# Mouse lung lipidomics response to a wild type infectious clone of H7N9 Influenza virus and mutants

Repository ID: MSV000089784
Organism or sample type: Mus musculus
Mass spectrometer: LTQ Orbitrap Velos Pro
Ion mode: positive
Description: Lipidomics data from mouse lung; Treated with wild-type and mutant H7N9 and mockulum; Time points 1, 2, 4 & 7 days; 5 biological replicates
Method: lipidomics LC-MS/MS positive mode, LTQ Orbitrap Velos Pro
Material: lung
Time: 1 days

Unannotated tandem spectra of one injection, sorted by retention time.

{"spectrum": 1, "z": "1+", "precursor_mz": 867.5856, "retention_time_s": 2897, "m_z": [430.1876, 505.1252, 556.3969, 566.1062, 579.5978, 594.6689, 603.7170, 604.5353, 607.6534, 622.7217, 623.6704, 627.4361, 673.1136, 680.4814, 682.6381, 683.6230, 773.8615, 780.6976, 782.6476, 786.7327, 792.5601, 803.3752, 804.2435, 808.5516, 809.5986, 831.5233, 849.6130, 850.7203], "ab": [7, 9, 7, 8, 12, 10, 18, 100, 32, 9, 11, 11, 11, 8, 75, 9, 9, 7, 54, 9, 7, 7, 26, 18, 16, 8, 56, 10]}

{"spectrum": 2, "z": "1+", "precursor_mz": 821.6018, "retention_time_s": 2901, "m_z": [577.5324, 578.2017, 603.6190, 604.5812, 649.5450], "ab": [100, 5, 3, 17, 16]}

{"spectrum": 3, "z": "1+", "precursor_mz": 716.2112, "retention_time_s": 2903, "m_z": [184.0584, 266.9970, 281.1503, 355.0763, 356.1281, 357.1111, 371.1403, 372.0814, 373.1421, 373.9684, 374.9896, 400.1812, 429.1232, 437.3001, 444.9625, 531.4825, 547.5059, 573.3083, 574.6835, 575.6018, 592.5947, 656.5140, 659.4744, 667.1167, 670.1976, 673.6978, 681.2003, 698.6215], "ab": [30, 4, 8, 47, 30, 100, 92, 48, 91, 5, 5, 4, 8, 4, 11, 5, 10, 4, 7, 43, 5, 6, 5, 12, 7, 6, 4, 16]}

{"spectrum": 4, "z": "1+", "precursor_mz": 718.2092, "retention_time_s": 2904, "m_z": [183.9955, 355.0967, 356.0494, 357.0132, 358.0975, 359.0228, 371.1605, 372.2419, 373.1064, 374.0921, 375.1981, 399.3442, 429.0336, 430.0971, 431.1492, 445.2298, 447.2062, 556.6177, 577.6677, 594.6718, 655.3859, 658.6306, 669.1240, 672.6720, 683.1863, 700.0170, 700.6534, 701.5361], "ab": [100, 14, 11, 26, 15, 21, 13, 10, 31, 16, 15, 5, 7, 4, 12, 9, 8, 7, 5, 5, 6, 8, 9, 5, 12, 6, 38, 10]}

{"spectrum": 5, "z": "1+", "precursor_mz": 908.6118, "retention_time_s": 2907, "m_z": [258.0338, 283.0129, 287.0133, 341.2324, 429.2070, 431.1995, 603.5848, 610.6475, 627.6846, 649.5792, 650.6630, 651.7346, 723.7465, 807.6234, 827.7684, 848.6511, 850.6681, 862.9406, 889.8134, 890.8064, 891.7303], "ab": [5, 14, 3, 5, 4, 4, 100, 3, 7, 47, 3, 16, 5, 7, 2, 2, 3, 2, 2, 10, 2]}

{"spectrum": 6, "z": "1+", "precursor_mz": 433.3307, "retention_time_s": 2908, "m_z": [85.0979, 99.0993, 127.0330, 141.0600, 149.0288, 208.8689, 210.8975, 238.8198, 275.0769, 289.0355, 293.1145, 307.2019, 318.8795, 320.9445, 321.7988, 322.9020, 343.1753, 344.0731, 345.0491, 370.3437, 377.1512, 388.3124, 415.2318, 416.3191], "ab": [29, 15, 45, 63, 15, 4, 5, 3, 100, 84, 24, 20, 4, 35, 5, 34, 4, 4, 13, 2, 2, 4, 13, 3]}

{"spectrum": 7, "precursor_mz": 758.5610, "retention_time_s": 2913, "m_z": [183.9945, 185.0081, 186.0124, 281.0522, 341.0805, 355.1196, 429.1485, 503.0857, 504.3049, 617.6581, 653.0178, 699.5920, 740.5188, 741.4022, 758.5690], "ab": [100, 22, 9, 14, 2, 3, 8, 16, 2, 2, 2, 2, 3, 2, 12]}

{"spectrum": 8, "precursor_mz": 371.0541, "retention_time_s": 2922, "m_z": [129.0230, 147.0429, 194.9914, 241.1572, 259.1558, 295.0347, 310.9073, 325.2618, 326.3212, 328.9893, 353.1054, 355.0803], "ab": [7, 5, 13, 6, 18, 7, 5, 3, 4, 54, 11, 100]}

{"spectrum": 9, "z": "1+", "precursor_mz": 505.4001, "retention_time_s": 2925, "m_z": [123.0308, 222.1099, 280.9543, 282.0487, 283.0816, 309.3503, 315.3105, 372.8142, 375.2370, 378.3840, 390.4457, 417.1355, 424.3260, 431.1379, 442.3151, 445.3469, 446.8271, 447.4732, 457.8677, 459.4345, 460.4279, 469.4821, 487.5047, 488.4597, 489.1375, 490.1438, 496.9221, 505.4059], "ab": [10, 11, 18, 11, 16, 7, 8, 13, 8, 10, 8, 15, 7, 19, 11, 25, 13, 32, 7, 18, 90, 11, 100, 17, 33, 11, 24, 50]}

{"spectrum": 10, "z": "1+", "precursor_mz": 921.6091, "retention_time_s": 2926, "m_z": [96.0810, 219.1744, 311.2373, 338.2482, 411.2035, 467.2655, 485.2764, 685.4328, 703.4429, 865.5489, 903.5994, 921.6107], "ab": [2, 24, 4, 6, 3, 81, 9, 9, 24, 2, 3, 100]}

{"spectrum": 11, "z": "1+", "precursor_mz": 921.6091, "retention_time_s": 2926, "m_z": [338.2331, 411.1995, 467.2576, 467.9114, 685.4680, 703.4952, 865.5790, 903.6364], "ab": [6, 3, 100, 7, 21, 17, 5, 8]}

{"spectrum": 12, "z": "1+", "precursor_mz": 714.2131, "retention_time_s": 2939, "m_z": [223.1579, 266.9698, 280.9898, 297.0195, 355.0715, 371.0910, 371.7063, 372.9834, 429.1445, 445.2221, 447.0912, 573.4979, 574.5007, 654.5326, 655.5864, 669.3390, 696.1815], "ab": [3, 6, 4, 4, 80, 73, 5, 3, 9, 3, 3, 100, 5, 2, 9, 3, 4]}

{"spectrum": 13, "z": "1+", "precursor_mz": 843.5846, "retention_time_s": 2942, "m_z": [97.0643, 184.0731, 192.2472, 196.1771, 198.9740, 286.8706, 305.9822, 348.2596, 473.7107, 480.8997, 521.1956, 621.9182], "ab": [6, 100, 6, 6, 34, 6, 11, 5, 6, 6, 5, 6]}

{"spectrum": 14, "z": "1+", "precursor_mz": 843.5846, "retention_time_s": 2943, "m_z": [184.0652, 199.0481, 305.8481, 483.4294, 502.1501, 518.4105, 519.4473, 583.5781, 598.5115, 599.5143, 603.3807, 625.5962, 656.7807, 657.7175, 658.6000, 713.6301, 715.4834, 758.5903, 780.8440, 781.8306, 783.6196, 784.5986, 788.4072, 798.7700, 807.6603, 811.6948, 825.6962, 826.4845], "ab": [9, 9, 7, 14, 10, 6, 8, 100, 6, 14, 27, 7, 5, 8, 88, 7, 7, 14, 8, 5, 27, 7, 6, 6, 9, 6, 42, 6]}

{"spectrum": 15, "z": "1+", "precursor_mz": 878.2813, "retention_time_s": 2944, "m_z": [220.9876, 223.0608, 267.0113, 281.0147, 297.0840, 341.0978, 355.0276, 356.0819, 371.0734, 429.0763, 445.0829, 503.0502, 519.1103, 577.0889, 593.0073, 593.8966, 791.5825, 798.7982, 813.8673, 815.1711, 819.6238], "ab": [2, 3, 9, 20, 5, 11, 100, 2, 29, 27, 32, 29, 11, 12, 3, 2, 3, 3, 4, 54, 3]}

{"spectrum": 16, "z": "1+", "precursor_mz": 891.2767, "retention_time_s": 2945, "m_z": [292.3070, 370.3895, 379.4535, 503.1268, 507.3420, 519.1825, 522.6089, 566.3300, 606.6356, 607.4063, 627.6229, 628.4808, 634.1752, 706.6742, 726.6218, 740.3230, 780.8068, 785.6899, 790.9108, 791.7399, 803.5590, 827.9066, 831.8706, 832.7195, 833.6346, 847.2887, 872.6399, 874.0432], "ab": [33, 31, 28, 35, 30, 35, 27, 37, 73, 33, 100, 87, 33, 80, 65, 26, 37, 43, 25, 41, 74, 37, 41, 36, 36, 93, 97, 62]}

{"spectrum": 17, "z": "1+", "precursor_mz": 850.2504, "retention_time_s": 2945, "m_z": [221.9489, 222.9380, 266.9727, 281.0054, 297.0111, 340.9657, 355.0288, 356.0536, 371.0494, 389.0589, 429.0511, 445.0857, 463.1140, 503.0173, 519.1898, 577.1026, 593.1357, 650.5518, 748.6183, 799.1664, 813.4825, 814.5885, 815.2236], "ab": [6, 4, 6, 18, 6, 8, 79, 2, 27, 3, 18, 25, 4, 22, 8, 17, 4, 5, 3, 2, 3, 24, 100]}

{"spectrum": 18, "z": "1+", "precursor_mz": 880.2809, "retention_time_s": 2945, "m_z": [267.0295, 269.0146, 281.0018, 282.0979, 283.0367, 297.1307, 341.1108, 355.0721, 356.0955, 357.1038, 371.1208, 372.1653, 373.1920, 429.1260, 431.1790, 445.0964, 446.2310, 447.2165, 503.2159, 504.1602, 505.1808, 521.2599, 578.3065, 579.2688, 793.5270, 815.5323, 816.2131, 817.2224], "ab": [15, 10, 36, 11, 17, 11, 12, 100, 64, 91, 34, 18, 19, 32, 25, 17, 20, 31, 24, 17, 31, 13, 11, 21, 15, 10, 12, 95]}

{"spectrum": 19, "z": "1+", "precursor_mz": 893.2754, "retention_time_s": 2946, "m_z": [313.3217, 425.5207, 455.1216, 478.4571, 499.0027, 577.6411, 596.1908, 604.6978, 619.7877, 633.4625, 708.5487, 728.1234, 747.5314, 752.6226, 753.6038, 759.9783, 761.3774, 773.6149, 805.8389, 830.7357, 833.6798, 835.7778, 845.5961, 847.9156, 856.7660, 874.8905, 875.5900, 876.6840], "ab": [26, 40, 19, 19, 20, 24, 30, 26, 40, 28, 21, 20, 29, 26, 81, 26, 30, 18, 30, 40, 100, 21, 65, 35, 18, 68, 68, 23]}

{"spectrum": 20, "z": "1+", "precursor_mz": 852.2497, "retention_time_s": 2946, "m_z": [267.0842, 281.0553, 340.9605, 355.1664, 356.1669, 357.1526, 371.1660, 372.1717, 373.0764, 429.1436, 430.3337, 431.1967, 446.1741, 447.2898, 463.1714, 503.2112, 505.1433, 521.3176, 577.3098, 578.0864, 579.1788, 667.6079, 764.7234, 793.5289, 814.0952, 815.2103, 817.1528], "ab": [3, 5, 5, 36, 11, 9, 11, 5, 10, 5, 3, 11, 6, 7, 3, 4, 8, 3, 4, 3, 8, 5, 3, 5, 2, 3, 100]}

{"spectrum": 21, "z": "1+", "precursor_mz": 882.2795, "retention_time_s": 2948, "m_z": [267.0963, 281.1329, 283.0421, 355.1371, 356.0625, 357.1483, 358.1427, 359.1351, 371.0757, 373.1075, 374.1282, 429.2722, 430.1475, 431.2564, 432.1717, 445.2195, 447.1503, 448.1980, 449.1319, 505.1605, 506.1831, 507.1432, 521.3007, 579.1190, 794.6455, 795.5770, 817.9828, 819.1404], "ab": [10, 20, 15, 51, 39, 88, 48, 22, 12, 34, 12, 12, 11, 33, 14, 10, 29, 15, 14, 33, 10, 14, 13, 21, 13, 16, 21, 100]}

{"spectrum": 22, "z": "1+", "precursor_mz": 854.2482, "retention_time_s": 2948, "m_z": [280.9509, 282.9939, 343.0686, 355.0920, 356.1137, 357.0490, 358.0236, 359.0637, 371.1877, 373.0814, 374.1871, 431.1434, 432.0418, 433.0788, 446.2028, 447.1424, 448.2031, 449.1420, 503.3629, 505.1724, 506.1397, 507.1366, 579.1970, 580.2220, 581.0480, 794.5857, 817.8285, 819.1389], "ab": [5, 6, 4, 10, 15, 26, 8, 10, 5, 10, 4, 6, 5, 5, 3, 6, 5, 4, 3, 6, 4, 5, 3, 3, 5, 5, 7, 100]}

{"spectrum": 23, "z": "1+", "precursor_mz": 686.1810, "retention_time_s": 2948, "m_z": [149.0446, 184.0731, 207.0322, 209.0109, 221.0841, 223.0634, 225.0427, 227.0219, 264.2697, 266.9989, 268.9768, 281.0511, 283.0307, 285.0097, 287.0070, 297.0807, 299.0618, 341.0179, 343.0206, 355.0698, 359.0287, 361.0258, 429.0898], "ab": [12, 32, 7, 6, 3, 83, 65, 4, 2, 9, 3, 76, 5, 66, 3, 3, 100, 20, 2, 90, 29, 4, 8]}

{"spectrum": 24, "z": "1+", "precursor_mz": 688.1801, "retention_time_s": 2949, "m_z": [149.0448, 184.0730, 223.0632, 224.0634, 225.0524, 226.0427, 227.0384, 281.0513, 282.0515, 283.0484, 285.0090, 286.0108, 287.0066, 297.0825, 299.0613, 300.0623, 301.0584, 341.0150, 343.0187, 355.0695, 356.0702, 357.0674, 359.0286, 360.0303, 361.0265, 429.0889, 430.0916, 431.0859], "ab": [6, 19, 77, 18, 26, 8, 7, 45, 18, 24, 18, 8, 13, 7, 62, 18, 27, 9, 10, 85, 48, 100, 9, 6, 13, 9, 5, 24]}

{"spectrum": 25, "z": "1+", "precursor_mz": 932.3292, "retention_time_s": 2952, "m_z": [286.1167, 287.0043, 288.0394, 341.4178, 355.0099, 433.3802, 465.3594, 627.6364, 629.1024, 647.5044, 668.7716, 703.6321, 728.8121, 746.3394, 756.5662, 816.3551, 847.5812, 872.6047, 874.5524, 887.7722, 896.1627, 914.5686], "ab": [4, 50, 8, 3, 3, 2, 3, 100, 6, 6, 4, 3, 2, 2, 4, 3, 3, 3, 22, 3, 4, 20]}

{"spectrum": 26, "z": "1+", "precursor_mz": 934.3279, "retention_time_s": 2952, "m_z": [287.0118, 546.8748, 573.5349, 580.6232, 583.9664, 610.3951, 625.4797, 628.5745, 629.6124, 670.7654, 674.5767, 680.1938, 718.7057, 740.6423, 743.8380, 748.9974, 764.8098, 775.0031, 788.6277, 811.6824, 817.2512, 836.8070, 871.3403, 872.7108, 876.6346, 878.5796, 889.8085, 915.8883], "ab": [30, 5, 7, 5, 8, 8, 6, 8, 100, 15, 32, 7, 7, 5, 8, 6, 5, 5, 8, 5, 12, 10, 14, 6, 23, 9, 11, 12]}

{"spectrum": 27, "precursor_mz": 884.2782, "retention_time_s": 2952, "m_z": [258.0431, 283.1771, 284.1348, 355.1633, 356.1679, 357.1076, 358.0793, 359.0949, 360.0455, 372.2141, 373.1339, 374.1677, 375.1655, 431.1586, 432.2930, 447.2423, 449.1718, 507.2310, 627.6025, 725.8071, 783.6926, 796.7872, 797.7179, 802.5623, 820.5643, 821.2570, 865.8308, 866.6100], "ab": [29, 27, 10, 21, 24, 59, 46, 48, 15, 12, 32, 13, 13, 13, 12, 22, 18, 13, 100, 10, 26, 11, 12, 10, 46, 52, 12, 13]}

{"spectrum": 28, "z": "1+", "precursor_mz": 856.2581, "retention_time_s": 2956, "m_z": [184.0306, 357.1428, 359.1425, 769.5234, 821.1552, 856.2646], "ab": [2, 1, 1, 3, 4, 100]}

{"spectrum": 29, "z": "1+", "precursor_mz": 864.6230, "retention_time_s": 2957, "m_z": [183.9584, 237.9497, 355.0844, 371.0960, 429.0099, 445.1221, 502.9528, 549.4154, 560.2980, 568.3850, 580.2506, 591.4919, 665.5382, 679.5352, 726.5989, 752.5455, 763.4723, 779.6230, 788.7026, 804.5496, 805.6263, 806.7018, 818.7616, 819.7566, 828.6346, 832.5720, 846.6720, 847.5957], "ab": [36, 29, 25, 11, 12, 11, 11, 9, 33, 28, 24, 10, 84, 87, 9, 9, 63, 51, 11, 25, 23, 47, 9, 8, 12, 36, 100, 9]}

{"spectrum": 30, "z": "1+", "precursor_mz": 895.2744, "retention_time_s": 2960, "m_z": [239.1179, 243.1091, 268.2231, 457.2112, 487.1742, 489.5723, 491.7887, 520.1095, 526.2170, 541.3875, 551.6232, 610.2916, 621.6331, 635.6202, 651.6708, 652.5522, 673.1555, 703.9594, 710.6597, 746.4694, 780.7672, 806.0955, 808.3750, 835.5387, 848.9296, 850.7090, 859.4071, 877.6740], "ab": [26, 33, 37, 22, 34, 28, 20, 24, 22, 19, 30, 33, 31, 26, 59, 23, 21, 29, 22, 29, 41, 50, 32, 36, 28, 33, 62, 100]}

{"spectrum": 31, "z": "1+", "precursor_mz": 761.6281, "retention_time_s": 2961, "m_z": [184.0326, 185.0057, 186.0200, 283.1384, 430.0317, 506.2851, 523.4427, 576.6927, 578.8129, 597.5540, 619.5521, 620.5685, 621.6067, 638.5707, 702.6597, 703.5763, 717.7860, 718.6002, 719.4731, 725.5756, 726.7167, 743.6785, 744.7974], "ab": [100, 17, 2, 3, 3, 4, 4, 3, 4, 3, 5, 16, 3, 3, 10, 3, 3, 13, 3, 7, 4, 18, 7]}

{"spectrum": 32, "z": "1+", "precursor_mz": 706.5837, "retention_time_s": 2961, "m_z": [125.0000, 184.0732, 185.0768, 186.0775, 187.0809], "ab": [2, 100, 22, 17, 2]}

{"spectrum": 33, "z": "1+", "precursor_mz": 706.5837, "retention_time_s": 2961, "m_z": [183.9921, 184.9898, 185.9671, 186.9184, 688.5996], "ab": [100, 32, 29, 5, 17]}

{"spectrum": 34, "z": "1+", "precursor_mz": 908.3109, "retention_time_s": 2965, "m_z": [281.1745, 355.1228, 356.9304, 429.0406, 589.6307, 593.5392, 603.6081, 628.5161, 635.4534, 648.6564, 666.8837, 719.6631, 725.1807, 725.8031, 726.6556, 807.5380, 826.7935, 831.7737, 832.6061, 845.3522, 849.2616, 850.6548, 863.7288, 872.6906, 878.4008, 889.8076, 890.8326, 899.0878], "ab": [19, 35, 20, 21, 17, 29, 46, 24, 44, 24, 17, 26, 41, 81, 84, 25, 18, 18, 51, 28, 22, 45, 24, 36, 21, 61, 100, 22]}

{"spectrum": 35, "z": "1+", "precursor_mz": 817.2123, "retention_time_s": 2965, "m_z": [184.0059, 355.1531, 356.1239, 357.1057, 415.4017, 518.3821, 519.3224, 546.2942, 547.3696, 618.4978, 631.6747, 632.6895, 675.4259, 676.6398, 726.7012, 745.7439, 754.7266, 756.6245, 757.5691, 758.5376, 773.4126, 780.7328, 781.7610, 784.7041, 787.0437, 798.6536, 799.6892, 800.7838], "ab": [100, 9, 10, 11, 10, 26, 6, 8, 8, 13, 42, 44, 11, 17, 6, 9, 10, 12, 54, 16, 6, 14, 29, 14, 8, 82, 84, 11]}

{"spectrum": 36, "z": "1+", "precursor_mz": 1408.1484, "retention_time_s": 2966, "m_z": [686.6366, 703.6166, 704.6024, 705.5802, 717.6184, 718.6238, 719.6479, 886.7031, 887.6646, 888.6534], "ab": [3, 64, 100, 60, 2, 3, 3, 32, 71, 54]}

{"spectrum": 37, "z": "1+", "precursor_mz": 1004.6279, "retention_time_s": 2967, "m_z": [380.3794, 406.1967, 484.4180, 582.5025, 618.3389, 651.5513, 721.6187, 725.7339, 744.6947, 781.8344, 831.7892, 872.8447, 906.8379, 908.5938, 930.7173, 941.8365, 944.6478, 946.0387, 947.8918, 957.9738, 960.7528, 962.5092, 968.7213, 974.9363, 975.9509, 982.6063, 986.8724, 987.7510], "ab": [6, 7, 5, 6, 13, 5, 5, 7, 6, 5, 7, 14, 7, 10, 7, 11, 8, 14, 6, 9, 5, 10, 15, 7, 7, 6, 100, 7]}

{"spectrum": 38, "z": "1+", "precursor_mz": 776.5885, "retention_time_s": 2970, "m_z": [184.0515, 385.3546, 392.3965, 489.1002, 497.5372, 498.4789, 503.2781, 577.5028, 591.5360, 593.6608, 605.7157, 606.9780, 635.5696, 652.7238, 653.6553, 697.5929, 713.6730, 716.6984, 717.6737, 718.6221, 732.9078, 733.7892, 740.2458, 741.2725, 744.8815, 757.9915, 758.6920, 759.5929], "ab": [51, 6, 10, 5, 5, 4, 7, 3, 29, 6, 3, 3, 100, 7, 4, 4, 6, 5, 27, 79, 3, 7, 4, 25, 3, 12, 45, 5]}

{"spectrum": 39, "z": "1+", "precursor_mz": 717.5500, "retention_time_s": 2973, "m_z": [183.9722, 185.0252, 198.0552, 491.5032, 534.5980, 576.6499, 619.6260, 654.2095, 658.5190, 659.2671, 699.5714, 717.5453], "ab": [100, 4, 4, 3, 5, 2, 3, 2, 22, 2, 25, 10]}

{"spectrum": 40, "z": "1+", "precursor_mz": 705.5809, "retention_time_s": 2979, "m_z": [124.9998, 184.0732, 185.0769, 186.0775], "ab": [3, 100, 27, 11]}

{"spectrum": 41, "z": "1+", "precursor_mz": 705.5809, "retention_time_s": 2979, "m_z": [184.0138, 184.9978, 186.0197, 687.6915], "ab": [100, 34, 13, 17]}

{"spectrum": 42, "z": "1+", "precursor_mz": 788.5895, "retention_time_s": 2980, "m_z": [183.9884, 581.2085, 603.5640, 604.8791, 647.5095, 729.5994, 730.5405, 769.7017, 770.6440], "ab": [26, 3, 100, 2, 52, 9, 8, 3, 12]}

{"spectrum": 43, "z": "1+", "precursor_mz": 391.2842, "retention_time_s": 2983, "m_z": [71.0836, 113.0283, 148.9689, 166.9901, 261.0409, 279.1321, 279.8794, 331.2879, 346.2637, 373.2463, 374.3075], "ab": [10, 35, 100, 19, 22, 93, 2, 2, 2, 12, 4]}

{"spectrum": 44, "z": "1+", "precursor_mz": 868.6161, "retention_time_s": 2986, "m_z": [239.9609, 257.9892, 324.3210, 389.3612, 532.1932, 564.2975, 570.3414, 587.4813, 611.5944, 627.5414, 653.6418, 683.6042, 725.6888, 726.7458, 728.6376, 758.1462, 767.6512, 770.6051, 781.1924, 808.1716, 809.4933, 810.6675, 811.4800, 823.6086, 832.5629, 833.5513, 836.5692, 850.6813], "ab": [9, 65, 15, 13, 6, 14, 14, 8, 87, 14, 42, 100, 33, 8, 8, 7, 41, 12, 12, 12, 24, 32, 7, 9, 6, 6, 7, 66]}

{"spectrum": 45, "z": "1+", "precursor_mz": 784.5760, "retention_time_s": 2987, "m_z": [184.0158, 184.9852, 185.9489, 599.5568, 643.5485, 703.6880, 721.7654, 723.5909, 724.5930, 725.6233, 726.6226, 741.3817, 766.5404, 767.6005], "ab": [100, 20, 11, 13, 13, 2, 2, 2, 2, 5, 25, 4, 14, 2]}

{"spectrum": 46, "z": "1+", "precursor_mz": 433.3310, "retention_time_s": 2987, "m_z": [98.9842, 149.0233, 208.9529, 210.9500, 414.3342, 415.3401], "ab": [100, 27, 13, 17, 2, 3]}

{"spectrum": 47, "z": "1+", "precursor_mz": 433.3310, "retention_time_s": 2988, "m_z": [85.0756, 99.0574, 127.0078, 141.0228, 148.9622, 208.9658, 210.9638, 239.0321, 275.0475, 289.0750, 289.7913, 293.1000, 307.1989, 318.9858, 320.8791, 321.8530, 322.8954, 323.9577, 344.1483, 345.0946, 370.2981, 381.4410, 388.1684, 397.3254, 398.3154, 414.3913, 415.3330, 416.3936], "ab": [35, 15, 58, 67, 24, 3, 5, 2, 91, 100, 3, 30, 26, 7, 57, 7, 38, 2, 4, 3, 4, 2, 9, 7, 3, 10, 42, 15]}

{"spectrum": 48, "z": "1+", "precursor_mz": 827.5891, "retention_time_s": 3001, "m_z": [104.1068, 124.9999, 146.9814, 184.0731, 185.0767, 305.9803, 306.9813, 307.9807, 650.4810], "ab": [8, 2, 2, 100, 6, 23, 19, 12, 3]}

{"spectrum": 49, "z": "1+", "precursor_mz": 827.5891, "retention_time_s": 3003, "m_z": [183.9907, 290.0281, 306.0342, 306.9614, 308.0887, 529.3669, 530.3861, 583.4354, 613.6461, 628.6930, 642.6332, 643.7440, 644.7920, 645.4907, 666.5870, 709.6134, 725.6630, 726.6890, 741.6583, 742.5983, 767.6461, 768.7358, 769.5499, 770.4388, 783.6088, 808.9171, 809.6696, 810.6125], "ab": [19, 3, 20, 17, 14, 7, 3, 4, 3, 17, 32, 4, 5, 24, 3, 7, 5, 12, 7, 10, 15, 19, 100, 4, 5, 6, 56, 11]}

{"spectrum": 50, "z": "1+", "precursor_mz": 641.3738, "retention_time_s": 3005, "m_z": [195.0443, 269.2664, 283.3133, 311.3694, 339.3013, 341.2957, 355.3878, 371.3402, 372.7066, 375.3423, 409.3118, 509.3413, 542.5525, 543.4943, 544.6082, 560.6542, 565.3217, 578.4779, 581.6271, 582.5226, 583.5246, 595.7153, 596.5650, 597.3358, 612.0245, 622.6472, 623.5803, 624.5601], "ab": [77, 11, 10, 6, 7, 7, 100, 8, 5, 6, 13, 6, 8, 6, 7, 12, 10, 24, 9, 15, 22, 9, 14, 5, 9, 8, 50, 34]}

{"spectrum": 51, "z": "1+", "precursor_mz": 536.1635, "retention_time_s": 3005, "m_z": [147.0655, 149.0448, 167.0553, 184.0733, 221.0840, 223.0635, 225.0426, 239.0947, 281.0511, 299.0617, 326.9652, 341.0180, 344.9761, 355.0694, 359.0283, 415.0366], "ab": [5, 59, 12, 3, 11, 10, 4, 5, 83, 100, 6, 12, 23, 3, 14, 47]}
